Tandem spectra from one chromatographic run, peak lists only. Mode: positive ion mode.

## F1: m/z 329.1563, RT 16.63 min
mass/charge, Int. [%]
174.9954, 8
187.0462, 100
209.0367, 19
250.9560, 32
253.0090, 70
268.2742, 47
269.1574, 81
273.0677, 23
293.1823, 9
311.1837, 32

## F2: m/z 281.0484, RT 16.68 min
mass/charge, Int. [%]
104.9417, 6
123.1283, 5
151.1724, 6
199.1378, 14
221.0257, 6
225.1793, 8
245.2314, 31
250.2263, 5
263.1587, 100
264.1133, 6

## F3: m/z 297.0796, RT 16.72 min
mass/charge, Int. [%]
141.0680, 2
167.1773, 5
181.0452, 14
193.0637, 6
205.0504, 10
219.0355, 80
243.1992, 3
261.2130, 9
279.1866, 86
280.9939, 100

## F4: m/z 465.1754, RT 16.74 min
mass/charge, Int. [%]
331.0791, 2
377.1177, 3
387.1837, 67
409.1252, 21
433.1442, 100
447.2766, 3

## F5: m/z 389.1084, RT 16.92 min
mass/charge, Int. [%]
91.0736, 3
109.1004, 4
128.9513, 5
129.0266, 3
149.0216, 6
170.7970, 3
277.0347, 12
333.0977, 100
344.2297, 3
371.2900, 5

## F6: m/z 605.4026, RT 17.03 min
mass/charge, Int. [%]
247.2131, 4
265.2187, 9
442.5187, 3
519.9042, 4
545.2317, 5
546.3256, 22
547.3438, 100
569.7232, 3
587.3793, 10
588.4389, 12

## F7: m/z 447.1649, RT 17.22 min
mass/charge, Int. [%]
215.0260, 9
223.0784, 11
258.9588, 13
271.1437, 14
279.0385, 25
289.1324, 7
335.0639, 100
391.0612, 93
429.0112, 8
431.1450, 7

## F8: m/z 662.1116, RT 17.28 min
mass/charge, Int. [%]
170.1154, 61
198.1099, 100
291.2282, 3
547.0483, 11

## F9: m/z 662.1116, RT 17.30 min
mass/charge, Int. [%]
170.0694, 19
198.0745, 100
542.3892, 8
573.5309, 6
575.2629, 5
602.1690, 10
617.4197, 19
644.3917, 22
645.4923, 6
646.7513, 5

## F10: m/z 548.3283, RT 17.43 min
mass/charge, Int. [%]
183.9867, 100
185.0092, 28
457.1938, 7
489.1887, 6
507.2330, 37
513.1758, 5
531.4083, 12
532.3317, 22
540.7699, 33
541.4711, 7

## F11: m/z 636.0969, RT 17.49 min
mass/charge, Int. [%]
172.0511, 6
551.0540, 8
573.1882, 10
575.2726, 10
576.1251, 26
584.1252, 6
601.0801, 47
618.5060, 100
619.1912, 91
627.1883, 8

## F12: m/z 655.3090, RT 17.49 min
mass/charge, Int. [%]
181.0239, 11
283.1061, 7
307.1061, 6
313.1161, 20
363.1676, 19
369.1782, 35
487.1217, 12
543.1837, 100
599.2457, 90
655.3063, 25

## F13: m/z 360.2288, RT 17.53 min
mass/charge, Int. [%]
233.2527, 13
300.3617, 15
304.2227, 12
315.1744, 80
317.2735, 15
318.3354, 12
325.2533, 22
342.1602, 90
343.1900, 100
354.2867, 13

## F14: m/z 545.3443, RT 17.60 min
mass/charge, Int. [%]
108.9625, 26
138.0515, 22
161.1866, 22
184.0711, 100
202.1980, 22
220.8729, 26
224.8118, 27
254.8524, 26
360.2504, 22
472.0522, 24

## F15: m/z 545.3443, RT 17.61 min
mass/charge, Int. [%]
184.1339, 19
433.1609, 34
441.4064, 19
447.3007, 19
460.0404, 27
485.3199, 58
487.2592, 22
509.2429, 40
527.3264, 100
528.2106, 74

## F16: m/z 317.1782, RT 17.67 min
mass/charge, Int. [%]
117.0571, 100
118.0784, 97
119.1063, 29
193.1579, 9
194.0544, 21
195.1597, 18
196.1083, 8
197.0605, 5
271.2200, 6
299.1554, 38

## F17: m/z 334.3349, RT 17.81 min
mass/charge, Int. [%]
119.0843, 23
120.0875, 29
121.0908, 9
212.2345, 2
213.2381, 7
214.2411, 5
215.2537, 1
216.2578, 1
334.3339, 100

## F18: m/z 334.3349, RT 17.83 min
mass/charge, Int. [%]
119.0769, 39
120.1074, 66
212.2590, 27
213.2031, 97
214.2222, 70
215.2691, 18
274.1498, 21
288.3339, 19
316.3317, 100
317.1803, 31

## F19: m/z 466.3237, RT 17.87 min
mass/charge, Int. [%]
104.0706, 32
181.0002, 18
184.0489, 19
240.0682, 39
325.1898, 100
407.3025, 13
421.3204, 9
431.3489, 11
448.2328, 44
449.3115, 75

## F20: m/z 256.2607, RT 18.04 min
mass/charge, Int. [%]
139.9892, 5
171.1258, 5
185.1788, 7
197.0219, 8
199.8648, 9
220.2173, 8
221.1787, 13
235.9627, 6
238.1771, 100
239.0945, 56

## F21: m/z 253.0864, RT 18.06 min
mass/charge, Int. [%]
111.1153, 7
147.0859, 7
164.9994, 9
177.0564, 8
193.0467, 21
194.9017, 57
207.1089, 14
211.0555, 46
217.1931, 22
235.1870, 100

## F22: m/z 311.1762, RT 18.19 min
mass/charge, Int. [%]
105.0386, 13
155.1208, 3
166.9956, 11
181.0840, 16
193.0797, 5
205.0011, 24
207.0411, 17
219.0461, 9
233.0683, 100
293.2645, 11

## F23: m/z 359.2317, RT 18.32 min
mass/charge, Int. [%]
237.1364, 3
238.1442, 29
239.1521, 16
252.1597, 14
253.1674, 13
315.1830, 9
318.8535, 2
329.1987, 3
344.2090, 2
359.2285, 100

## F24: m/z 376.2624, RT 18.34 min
mass/charge, Int. [%]
238.1438, 6
239.1475, 17
240.1525, 9
253.1634, 9
254.1690, 7
316.1856, 3
359.2274, 12
360.2342, 43
361.2386, 41
376.2617, 100

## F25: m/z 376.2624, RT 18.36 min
mass/charge, Int. [%]
209.1440, 3
240.1186, 3
288.0093, 5
319.1563, 4
320.1635, 9
332.1686, 4
358.1734, 22
359.2014, 100
360.2148, 72
361.2421, 28

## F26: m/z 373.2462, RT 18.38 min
mass/charge, Int. [%]
187.0704, 7
252.1560, 100
253.0468, 29
254.2021, 7
329.1738, 33
355.2325, 8
356.2165, 77
357.2830, 13
358.2142, 56
359.2615, 30

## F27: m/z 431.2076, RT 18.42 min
mass/charge, Int. [%]
95.0247, 3
98.9832, 36
117.0686, 7
161.0706, 3
208.9507, 16
210.9475, 8
225.0413, 12
225.0646, 5
320.9157, 3
431.2064, 100

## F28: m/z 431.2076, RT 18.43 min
mass/charge, Int. [%]
208.8900, 10
210.8979, 5
225.0052, 27
311.2649, 4
318.9159, 55
320.8841, 100
337.1457, 6
375.1384, 9
385.1454, 3
413.2290, 9

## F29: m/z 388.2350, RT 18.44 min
mass/charge, Int. [%]
255.1200, 3
269.3142, 37
328.2555, 6
352.2079, 5
358.1381, 100
359.2090, 4
360.2315, 6
370.4486, 12
371.3106, 35
378.8272, 3

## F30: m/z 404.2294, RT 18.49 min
mass/charge, Int. [%]
120.0799, 1
166.0841, 1
356.2066, 8
357.2160, 15
374.1827, 6
386.2173, 4
404.2279, 100

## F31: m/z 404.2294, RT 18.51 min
mass/charge, Int. [%]
304.7049, 7
329.1576, 10
330.1736, 17
344.1895, 9
356.1629, 9
357.2867, 75
358.3754, 5
374.1463, 100
386.1371, 47
387.2732, 19

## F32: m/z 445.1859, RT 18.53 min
mass/charge, Int. [%]
215.0474, 16
241.1217, 21
271.1490, 39
279.1431, 12
333.0657, 16
335.1285, 78
353.1631, 8
389.0997, 100
428.9619, 7
445.1908, 35

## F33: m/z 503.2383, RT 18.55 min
mass/charge, Int. [%]
297.1719, 9
362.3058, 19
367.2534, 9
443.1418, 9
444.3636, 13
459.0273, 11
475.5762, 8
485.4141, 40
486.4128, 100
495.3195, 8

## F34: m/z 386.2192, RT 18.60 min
mass/charge, Int. [%]
246.0352, 16
269.2157, 19
297.3279, 16
326.2144, 23
327.2475, 28
328.0572, 19
358.2155, 28
365.7491, 17
368.3655, 91
369.2379, 100

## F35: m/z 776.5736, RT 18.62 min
mass/charge, Int. [%]
184.1609, 7
487.3602, 8
591.6937, 100
678.6566, 6
691.3571, 10
732.3914, 12
733.6229, 15
740.4835, 6
758.5444, 12
759.6234, 28

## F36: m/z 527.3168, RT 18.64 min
mass/charge, Int. [%]
191.1205, 39
342.3909, 3
398.1302, 43
454.1692, 32
471.2511, 3
484.3527, 6
509.4411, 10
510.3224, 100
511.0721, 4
518.7282, 5

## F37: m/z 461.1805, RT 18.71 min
mass/charge, Int. [%]
271.1727, 5
279.0775, 2
335.2416, 12
405.1155, 15
433.1707, 100

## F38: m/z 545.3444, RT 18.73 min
mass/charge, Int. [%]
283.2621, 22
442.3560, 21
485.1624, 30
486.5331, 49
487.3555, 35
501.0034, 22
509.1053, 23
527.2892, 90
528.3081, 100
545.3487, 58

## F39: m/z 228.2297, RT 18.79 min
mass/charge, Int. [%]
81.0723, 12
116.1366, 20
170.2097, 24
185.1051, 14
186.9605, 25
191.2160, 12
193.2381, 17
209.1561, 17
210.1747, 35
211.0698, 100

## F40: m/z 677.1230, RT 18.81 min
mass/charge, Int. [%]
515.3605, 100
579.0864, 25
592.1591, 31
618.6203, 25
619.5739, 23
620.3751, 55
621.2330, 47
631.5408, 21
658.5391, 45
659.4495, 84

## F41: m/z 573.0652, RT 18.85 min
mass/charge, Int. [%]
441.3717, 20
488.3386, 36
511.2199, 49
512.2797, 16
513.1677, 20
517.1488, 20
555.3445, 100
556.3724, 33
563.8754, 59
564.6306, 65

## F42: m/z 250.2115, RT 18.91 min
mass/charge, Int. [%]
106.8970, 2
153.0680, 1
164.9187, 2
184.9158, 1
223.9744, 7
232.0737, 3
232.1287, 2
232.2061, 1
241.9846, 26
250.2111, 100

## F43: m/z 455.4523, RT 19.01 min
mass/charge, Int. [%]
228.1385, 84
314.2668, 100
349.0762, 19
350.3069, 15
371.1181, 20
395.2313, 21
397.3443, 19
437.3145, 77
438.4612, 24
447.0377, 33

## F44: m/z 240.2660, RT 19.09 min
mass/charge, Int. [%]
151.1123, 17
180.1810, 11
180.9543, 24
184.1549, 28
194.2038, 10
197.2448, 11
198.1395, 12
212.1894, 32
222.2293, 100
223.2017, 20

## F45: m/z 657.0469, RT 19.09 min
mass/charge, Int. [%]
103.0383, 8
172.8082, 6
273.1774, 14
350.7487, 7
357.4015, 7
378.7304, 7
390.9881, 8
544.1896, 13
572.2608, 15
657.0455, 100

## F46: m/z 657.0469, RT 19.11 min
mass/charge, Int. [%]
390.9394, 47
572.3698, 62
575.3596, 62
596.3444, 45
597.2491, 38
600.2866, 95
638.4531, 41
639.4855, 100
640.4149, 41
645.4002, 49

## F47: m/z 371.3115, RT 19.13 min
mass/charge, Int. [%]
129.0729, 22
147.0442, 25
241.1352, 35
259.1636, 91
311.1464, 16
328.9738, 27
330.0887, 10
339.2757, 6
353.2607, 18
355.0155, 100

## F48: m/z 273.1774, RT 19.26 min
mass/charge, Int. [%]
116.9667, 3
255.1718, 1
273.1772, 100

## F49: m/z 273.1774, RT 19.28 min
mass/charge, Int. [%]
139.1286, 12
147.0941, 15
161.1113, 21
203.0444, 14
227.1648, 12
237.1152, 17
241.0949, 20
247.7853, 9
255.0572, 100
255.7140, 24

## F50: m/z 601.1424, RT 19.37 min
mass/charge, Int. [%]
262.0264, 14
375.2830, 10
415.2530, 20
541.3016, 10
542.3099, 18
543.3640, 12
545.2460, 20
573.1803, 27
582.4709, 35
583.4226, 100

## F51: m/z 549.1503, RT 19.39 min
mass/charge, Int. [%]
443.3773, 18
461.2911, 13
462.4183, 13
489.2599, 30
490.3554, 16
493.3369, 17
529.1323, 12
530.4260, 16
531.4408, 49
532.3159, 100

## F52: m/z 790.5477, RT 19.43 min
mass/charge, Int. [%]
273.2119, 5
309.3742, 4
353.2163, 6
518.3888, 5
591.3870, 10
605.5616, 62
731.6117, 4
761.5592, 3
772.6261, 6
773.5809, 100

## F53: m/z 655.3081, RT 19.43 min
mass/charge, Int. [%]
181.0241, 18
251.0437, 4
307.1062, 31
363.1683, 85
419.2301, 9
487.1228, 15
543.1847, 100
599.2464, 41
655.3067, 6

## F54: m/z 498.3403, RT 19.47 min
mass/charge, Int. [%]
104.1059, 43
105.1091, 16
124.9985, 4
184.0712, 100
185.0747, 41
186.0754, 32
315.2765, 4
337.0218, 5
365.0160, 6
480.3298, 5

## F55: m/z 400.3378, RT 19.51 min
mass/charge, Int. [%]
85.0240, 4
239.2397, 14
256.1479, 6
274.3064, 4
299.2495, 13
300.1230, 23
311.3018, 9
341.2496, 100
382.3190, 9
383.2154, 4

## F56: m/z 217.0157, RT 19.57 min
mass/charge, Int. [%]
129.0002, 7
135.0682, 5
155.0212, 28
157.1146, 100
157.9616, 7
159.0809, 8
173.0884, 37
176.0371, 31
199.0903, 31
200.0503, 7

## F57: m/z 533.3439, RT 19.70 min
mass/charge, Int. [%]
193.1646, 7
313.2474, 13
392.2955, 100
413.2985, 14
474.3375, 18
488.2949, 40
489.3984, 6
515.3453, 24
516.3022, 13
525.0735, 11

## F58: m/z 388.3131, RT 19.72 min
mass/charge, Int. [%]
269.2167, 40
285.2260, 3
295.1138, 3
328.1189, 7
328.8878, 4
343.1402, 4
347.1497, 35
356.3000, 4
370.2538, 28
371.2357, 100

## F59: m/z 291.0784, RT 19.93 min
mass/charge, Int. [%]
151.0912, 6
179.1294, 18
193.1349, 8
201.1479, 6
227.1846, 7
229.1960, 11
235.1393, 25
249.0482, 11
273.3151, 100
274.1504, 29

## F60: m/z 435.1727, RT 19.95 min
mass/charge, Int. [%]
98.9832, 55
207.1719, 4
208.9507, 6
210.9476, 18
212.9443, 6
223.9754, 6
224.9762, 100
431.1402, 4
433.1564, 20
435.1726, 60

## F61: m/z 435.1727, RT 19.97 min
mass/charge, Int. [%]
209.0006, 5
210.9412, 7
212.8664, 4
228.9876, 7
320.9234, 22
322.8322, 100
324.8547, 35
379.1437, 8
417.3236, 11
433.2169, 6

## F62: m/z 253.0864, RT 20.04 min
mass/charge, Int. [%]
137.1385, 7
174.9742, 7
193.0273, 34
195.0746, 44
197.1627, 8
207.1553, 14
211.0099, 57
217.1242, 16
225.1160, 6
235.1587, 100

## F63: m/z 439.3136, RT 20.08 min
mass/charge, Int. [%]
267.1802, 13
324.9694, 45
327.0069, 24
341.1907, 20
361.1400, 11
379.2313, 30
395.3229, 36
403.3324, 11
421.2635, 100
422.4009, 63

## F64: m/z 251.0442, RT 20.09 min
mass/charge, Int. [%]
117.1368, 18
123.0737, 11
151.1509, 5
152.9907, 7
174.9416, 28
177.0982, 6
191.0775, 6
205.1646, 5
215.1256, 8
233.1446, 100

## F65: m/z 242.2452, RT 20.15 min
mass/charge, Int. [%]
122.1099, 5
168.0846, 12
182.1620, 24
184.1769, 7
199.1153, 10
200.0692, 9
206.1865, 6
210.0159, 6
224.1882, 100
225.1998, 54

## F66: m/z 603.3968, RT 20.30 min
mass/charge, Int. [%]
455.7280, 3
518.4268, 11
540.2477, 4
542.2372, 3
543.4995, 3
545.3724, 100
585.2249, 11
586.2560, 4
594.6506, 2

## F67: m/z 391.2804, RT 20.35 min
mass/charge, Int. [%]
113.0333, 25
148.9499, 73
166.9456, 17
261.0801, 21
279.0980, 100
373.2125, 5

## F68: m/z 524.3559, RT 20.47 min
mass/charge, Int. [%]
184.0509, 58
185.0317, 7
186.1077, 6
331.2040, 4
339.3877, 4
463.2690, 8
464.3597, 4
504.4806, 2
506.3636, 100
507.4000, 22

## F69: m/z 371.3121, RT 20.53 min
mass/charge, Int. [%]
129.0450, 21
146.9800, 19
195.0689, 5
241.0933, 24
259.1212, 98
268.1985, 7
315.1698, 9
328.9763, 21
353.3065, 16
355.0417, 100

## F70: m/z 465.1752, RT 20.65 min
mass/charge, Int. [%]
212.9559, 33
251.1103, 3
258.9500, 100
354.8853, 4
387.2015, 22
409.0963, 82
419.9516, 3
433.0905, 37
447.1649, 21
448.1861, 6

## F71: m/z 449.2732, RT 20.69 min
mass/charge, Int. [%]
117.0928, 5
193.1216, 8
242.9996, 25
255.1667, 100
365.3035, 9
389.3471, 7
391.3900, 10
393.2024, 51
417.1107, 6
431.1767, 36

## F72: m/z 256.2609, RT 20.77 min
mass/charge, Int. [%]
97.1324, 7
196.1586, 12
198.1754, 6
211.1580, 8
214.0002, 7
220.2370, 30
221.2002, 6
226.1808, 7
238.2120, 100
239.1777, 22

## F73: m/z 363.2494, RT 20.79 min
mass/charge, Int. [%]
99.0715, 25
148.9254, 17
195.1229, 8
247.0813, 100
250.1237, 12
251.0180, 23
265.1778, 19
345.2610, 30
346.2101, 5
355.2653, 5

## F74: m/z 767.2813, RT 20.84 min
mass/charge, Int. [%]
359.0424, 3
399.0736, 56
415.1042, 28
417.0841, 6
433.1145, 100
443.1100, 2
456.1300, 3
767.2803, 80

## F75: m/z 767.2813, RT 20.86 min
mass/charge, Int. [%]
399.0811, 35
415.1311, 100
433.1754, 2
708.6798, 2
749.2427, 3

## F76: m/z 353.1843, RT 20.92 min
mass/charge, Int. [%]
83.0776, 100
158.9984, 51
210.9850, 24
215.0333, 58
281.2171, 20
293.1047, 17
297.1172, 63
317.2521, 17
335.1921, 96
336.1992, 27

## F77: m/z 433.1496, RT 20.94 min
mass/charge, Int. [%]
158.9488, 3
215.0659, 13
222.9809, 8
244.9279, 11
271.1438, 11
279.0511, 35
320.9383, 52
322.8696, 12
335.1219, 66
377.0253, 100

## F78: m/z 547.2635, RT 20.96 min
mass/charge, Int. [%]
460.2215, 11
487.2874, 40
488.3194, 18
490.2085, 38
491.2001, 92
503.2157, 19
506.0674, 12
528.5137, 11
529.4004, 100
530.4365, 92

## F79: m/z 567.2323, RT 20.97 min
mass/charge, Int. [%]
117.0683, 8
184.0710, 100
185.0729, 7
230.0817, 6
272.7727, 6
328.8547, 7
382.4642, 6
393.6562, 6
429.3210, 8
509.0415, 8

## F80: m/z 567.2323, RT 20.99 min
mass/charge, Int. [%]
184.0556, 28
482.2685, 20
507.2097, 34
509.3439, 48
511.2166, 23
522.2755, 29
530.9150, 19
548.7679, 44
549.4211, 100
550.4424, 42

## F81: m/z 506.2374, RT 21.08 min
mass/charge, Int. [%]
184.0818, 5
250.2104, 14
365.3104, 29
433.1461, 18
447.4232, 11
458.2476, 6
462.3995, 7
487.7672, 6
488.3795, 21
489.1892, 100

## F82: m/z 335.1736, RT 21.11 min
mass/charge, Int. [%]
213.1919, 9
215.1503, 4
223.0455, 19
243.1424, 54
271.1845, 49
277.1555, 14
279.1023, 100
281.1396, 9
305.1688, 4
317.2893, 4

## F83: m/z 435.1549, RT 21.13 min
mass/charge, Int. [%]
228.9511, 10
281.1842, 17
320.8957, 25
322.9322, 76
324.9379, 21
335.2107, 14
337.1255, 39
378.0798, 28
379.0650, 100
417.3560, 12

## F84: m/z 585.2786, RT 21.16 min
mass/charge, Int. [%]
97.0751, 100
240.8571, 3
270.0821, 3
295.2579, 3
301.3492, 3
336.0438, 3
455.1227, 4
499.2049, 9
528.6358, 3
562.1640, 4

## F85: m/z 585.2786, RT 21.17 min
mass/charge, Int. [%]
440.4089, 12
481.2358, 9
491.4460, 9
503.5743, 10
525.2538, 20
527.3810, 10
556.2337, 9
567.3601, 100
568.4510, 37
576.8633, 16

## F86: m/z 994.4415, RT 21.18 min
mass/charge, Int. [%]
642.3737, 33
674.6189, 31
834.6974, 36
909.4963, 100
934.6177, 75
952.4105, 34
958.4178, 75
964.3763, 30
975.7474, 40
976.6288, 46

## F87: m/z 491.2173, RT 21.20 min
mass/charge, Int. [%]
239.9682, 4
378.1260, 7
379.0264, 17
406.0372, 2
433.2460, 4
434.1830, 33
435.1453, 100
472.9016, 5
473.6622, 5
475.0428, 8

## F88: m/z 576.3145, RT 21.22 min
mass/charge, Int. [%]
427.3404, 5
433.1770, 100
489.1102, 7
520.2299, 5
531.2699, 30
541.3246, 9
557.7058, 6
558.4611, 20
559.3390, 42
567.9429, 5

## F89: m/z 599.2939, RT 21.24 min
mass/charge, Int. [%]
283.2451, 21
467.1393, 25
470.3293, 100
514.0677, 16
526.3443, 77
536.2018, 23
539.2428, 23
581.2608, 77
582.3580, 48
590.6917, 49

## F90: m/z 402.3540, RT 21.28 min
mass/charge, Int. [%]
203.1890, 11
247.1559, 7
265.1894, 9
271.1141, 7
283.2310, 61
284.3254, 100
307.2016, 10
342.2815, 10
347.0590, 11
385.2551, 7

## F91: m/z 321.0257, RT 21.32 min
mass/charge, Int. [%]
146.9723, 100
164.9798, 7
175.0172, 13
203.1440, 4
205.1298, 5
223.0143, 46
241.1028, 67
242.0474, 5
254.9970, 21
303.2290, 15

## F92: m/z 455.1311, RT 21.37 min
mass/charge, Int. [%]
139.1300, 22
157.1427, 31
199.0565, 15
213.1072, 100
375.2677, 19
395.0398, 26
411.3708, 17
437.3582, 64
438.1380, 39
446.9259, 26

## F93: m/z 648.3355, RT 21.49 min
mass/charge, Int. [%]
142.1746, 37
160.0489, 65
184.1209, 22
552.2583, 14
573.3137, 11
588.0820, 16
589.4451, 12
592.1465, 29
630.3490, 100
631.5026, 50

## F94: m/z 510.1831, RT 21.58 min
mass/charge, Int. [%]
184.0049, 57
280.2134, 10
336.1688, 36
338.2993, 13
369.2226, 16
398.1729, 10
453.1963, 13
454.1237, 94
492.4548, 100
493.4348, 24

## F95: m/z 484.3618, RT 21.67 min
mass/charge, Int. [%]
104.1059, 98
105.1090, 37
106.1094, 4
184.0709, 11
185.0746, 3
186.0755, 3
484.3600, 100

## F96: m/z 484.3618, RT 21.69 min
mass/charge, Int. [%]
104.0313, 100
105.1373, 35
106.0551, 7
183.9909, 3
399.1493, 3
424.1213, 8
425.3115, 3
466.2724, 14
467.4071, 27
475.4400, 5

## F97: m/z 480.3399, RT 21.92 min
mass/charge, Int. [%]
104.1057, 90
125.0928, 8
181.0957, 55
184.0689, 21
240.0575, 100
272.9836, 15
274.0878, 7
339.3489, 43
462.4195, 87
463.4933, 16

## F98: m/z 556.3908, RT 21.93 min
mass/charge, Int. [%]
229.0728, 42
283.2874, 71
371.2415, 28
415.2778, 35
469.3301, 21
496.2507, 23
497.3401, 25
521.4568, 20
538.2483, 31
539.3728, 100

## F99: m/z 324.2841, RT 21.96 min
mass/charge, Int. [%]
165.0497, 8
208.9824, 7
264.1956, 17
268.2277, 12
278.3475, 10
279.2362, 14
289.3081, 9
296.2414, 15
306.1316, 100
307.3104, 45

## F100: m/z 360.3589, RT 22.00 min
mass/charge, Int. [%]
91.0944, 5
119.0316, 63
135.9845, 15
240.2010, 100
240.9616, 4
242.2172, 19
268.2420, 9
325.0834, 5
342.3855, 23
343.1929, 10

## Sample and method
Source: Homo sapiens
Mass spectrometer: LTQ Orbitrap Velos
Study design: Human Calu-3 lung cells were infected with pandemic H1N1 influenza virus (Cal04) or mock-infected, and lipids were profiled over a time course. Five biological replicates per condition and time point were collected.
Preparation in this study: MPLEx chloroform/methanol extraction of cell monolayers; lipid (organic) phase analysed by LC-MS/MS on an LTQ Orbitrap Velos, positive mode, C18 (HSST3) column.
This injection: strain: Calu-3; extract: MPLEx chloroform/methanol, organic phase (lipids); time: 24 h; treatment: pandemic H1N1 influenza virus (Cal04); method: lipidomics LC-MS/MS, positive mode, C18 column, LTQ Orbitrap Velos; material: cultured lung cells, lipid extract
Data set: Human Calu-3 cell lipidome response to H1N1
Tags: omics, lipidomics, H7N9
Repository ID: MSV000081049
